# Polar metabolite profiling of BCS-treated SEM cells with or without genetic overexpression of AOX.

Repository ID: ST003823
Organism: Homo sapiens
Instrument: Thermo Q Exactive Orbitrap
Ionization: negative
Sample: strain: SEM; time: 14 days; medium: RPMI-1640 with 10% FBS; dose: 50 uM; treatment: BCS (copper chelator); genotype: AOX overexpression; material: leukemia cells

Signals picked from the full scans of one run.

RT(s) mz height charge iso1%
178 148.994 4.5e7 1 8
181 366.970 2.7e6 - -
181 223.985 1.8e6 - -
183 150.990 2.0e6 - -
195 381.970 4.6e6 1 17
195 396.998 2.1e6 - -
195 91.022 1.8e6 - -
198 410.960 2.1e7 1 16
199 319.969 5.9e6 1 14
199 170.009 2.0e6 - -
201 460.904 3.6e6 - -
201 124.991 2.1e6 1 4
205 458.909 2.0e7 1 17
205 138.986 1.9e6 - -
210 124.994 2.6e6 1 6
213 428.932 2.1e7 - -
213 365.975 9.2e6 1 14
213 338.957 4.7e6 - -
216 426.937 1.7e8 1 17
216 429.935 3.4e6 - -
216 94.980 2.2e6 - -
217 292.964 8.2e6 - -
217 129.019 8.8e6 1 7
217 124.994 3.5e6 - -
217 274.984 1.9e6 - -
219 185.964 4.5e6 1 7
220 139.989 2.4e6 - -
220 135.986 1.6e6 - -
222 126.968 8.8e6 - -
222 142.963 2.9e6 - -
223 110.991 9.8e6 - -
223 382.947 2.3e6 1 20
224 184.961 6.2e7 - -
224 154.963 2.1e7 - -
224 228.951 9.8e6 - -
227 289.953 2.2e6 - -
229 822.913 3.8e6 - -
230 110.991 1.4e7 - -
232 139.989 7.6e6 - -
233 395.035 1.6e6 - -
